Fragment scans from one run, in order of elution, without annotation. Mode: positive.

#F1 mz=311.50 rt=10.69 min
High, 25-60%: 294.123	204.071	265.258	212.088	268.312	266.240	226.284 | Top, >60%: 253.187	266.849	282.174

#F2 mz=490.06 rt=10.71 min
Mid, 5-25%: 471.371	308.222	472.417	208.031	429.372	445.452 | High, 25-60%: 431.286	305.220	306.246 | Top, >60%: 307.161

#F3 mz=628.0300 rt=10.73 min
High, 25-60%: 503.484	567.209	391.293 | Top, >60%: 569.388	345.156	609.471	537.190	611.363	559.354	581.071

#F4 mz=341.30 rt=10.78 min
High, 25-60%: 230.028	297.282	281.203	217.068	284.193	325.055	228.972	268.153 | Top, >60%: 294.245	310.234

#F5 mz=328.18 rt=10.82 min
Mid, 5-25%: 296.203	310.189	215.130	253.213	281.081	294.242	311.242	251.023 | High, 25-60%: 283.284 | Top, >60%: 295.173

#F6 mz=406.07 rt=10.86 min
Mid, 5-25%: 214.023	346.214 | High, 25-60%: 347.189	377.308	387.342	373.349	361.361	317.239	345.266 | Top, >60%: 293.311

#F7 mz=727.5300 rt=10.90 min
Mid, 5-25%: 623.327	655.308	654.250	668.346	373.277	669.512 | High, 25-60%: 653.253	667.431	700.424 | Top, >60%: 699.312

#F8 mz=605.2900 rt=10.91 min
High, 25-60%: 587.483	586.424	530.183	572.331	493.320	560.413	536.229 | Top, >60%: 561.336	576.302	558.286

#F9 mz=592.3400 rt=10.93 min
Mid, 5-25%: 545.361	573.397	533.516	522.924	523.871	532.355 | High, 25-60%: 560.201	546.321	518.185 | Top, >60%: 549.166

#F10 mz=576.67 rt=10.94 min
Mid, 5-25%: 502.329	530.234	558.379	557.412	529.305	435.442	464.396 | High, 25-60%: 544.192	517.419 | Top, >60%: 533.352

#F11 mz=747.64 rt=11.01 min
High, 25-60%: 705.503	661.405	463.251	623.502	464.411	703.354 | Top, >60%: 688.425	687.482	689.455	704.491

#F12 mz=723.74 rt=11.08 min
Mid, 5-25%: 598.480	663.300	665.595	597.398	578.650	441.341	664.490 | High, 25-60%: 600.552	577.513 | Top, >60%: 599.543

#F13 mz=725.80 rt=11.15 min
Mid, 5-25%: 623.320	666.727	543.637	600.598	609.276	555.345	655.294 | High, 25-60%: 653.298	667.411 | Top, >60%: 699.344

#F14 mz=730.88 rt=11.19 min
Low, <5%: 607.549 | Mid, 5-25%: 669.574	546.440	672.352	547.356	712.455	711.539	701.514 | High, 25-60%: 671.382 | Top, >60%: 670.466

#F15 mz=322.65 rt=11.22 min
Mid, 5-25%: 210.948	263.127	260.984	180.876	245.865	277.863 | High, 25-60%: 176.160	279.135	305.101 | Top, >60%: 304.046

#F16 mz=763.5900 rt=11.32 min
Mid, 5-25%: 415.294	478.414	720.474	703.515	463.315	437.197 | High, 25-60%: 480.415	441.379 | Top, >60%: 719.525	506.342

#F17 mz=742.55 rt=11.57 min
Mid, 5-25%: 437.326	485.205	600.726	697.567	683.402	558.566	699.439 | High, 25-60%: 698.522	617.513 | Top, >60%: 682.423

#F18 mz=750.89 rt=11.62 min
Mid, 5-25%: 626.792	494.278	663.422	732.629 | High, 25-60%: 464.318	707.454	465.344	627.694 | Top, >60%: 706.392	625.667

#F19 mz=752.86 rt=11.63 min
Mid, 5-25%: 628.493	569.532	496.350	709.486	605.559	708.451	568.771 | High, 25-60%: 692.333 | Top, >60%: 693.418	627.501

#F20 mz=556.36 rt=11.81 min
Low, <5%: 305.124	483.198	452.347	431.333 | Mid, 5-25%: 451.234	529.303	430.116	499.152 | High, 25-60%: 528.209 | Top, >60%: 527.289

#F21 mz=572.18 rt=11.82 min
Mid, 5-25%: 541.452	431.518	449.302 | High, 25-60%: 553.610	527.405	543.157	448.328	523.228	555.107 | Top, >60%: 513.349

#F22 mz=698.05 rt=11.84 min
Mid, 5-25%: 551.636	637.529	552.610	515.435	415.376	655.243 | High, 25-60%: 572.558	574.500	639.328 | Top, >60%: 573.533

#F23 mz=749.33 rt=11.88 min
Mid, 5-25%: 650.559	706.552	625.562	704.702	464.244	607.494	624.531	730.386 | High, 25-60%: 689.353 | Top, >60%: 705.497

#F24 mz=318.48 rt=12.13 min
Mid, 5-25%: 249.716	201.905	166.036	193.085	190.877	244.980	160.869	274.287 | High, 25-60%: 167.058 | Top, >60%: 259.097

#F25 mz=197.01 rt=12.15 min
Mid, 5-25%: 169.074	168.095	139.816	167.204 | High, 25-60%: 177.906	139.023	121.068 | Top, >60%: 155.064	68.951	138.085

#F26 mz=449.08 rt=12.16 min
Mid, 5-25%: 430.477	421.343	215.134 | High, 25-60%: 389.286	391.332	431.507	338.379	417.416 | Top, >60%: 337.330	447.457

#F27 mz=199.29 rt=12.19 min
Mid, 5-25%: 122.992	167.180	88.059 | High, 25-60%: 153.080	197.192	99.970	118.010 | Top, >60%: 68.905	140.991	181.219

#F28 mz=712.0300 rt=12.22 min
High, 25-60%: 692.421	669.403	682.047	651.165	667.087	683.450	685.282 | Top, >60%: 653.382	429.359	587.251

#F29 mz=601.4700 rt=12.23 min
Mid, 5-25%: 541.158	484.144	543.374 | High, 25-60%: 530.357	498.334	582.494	430.027	352.174 | Top, >60%: 574.303	528.344

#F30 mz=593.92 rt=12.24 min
Mid, 5-25%: 579.393	548.355	576.123	574.935	461.032	212.761 | High, 25-60%: 533.254	547.442	534.390 | Top, >60%: 535.215

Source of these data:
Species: Mus musculus
Acquired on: LTQ FT
Study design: Mouse embryo tissue sections at embryonic day 12.5 or 15.5 were analysed by nanoDESI mass spectrometry with data-dependent MS/MS. Different embryonic regions (spinal cord, motor pool, limb, abdomen, trunk) and solvents were sampled, covering phospholipids and small metabolites.
This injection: material: motor pool tissue section
Title: mouse embryo tissue section nanoDESI data dependent collection
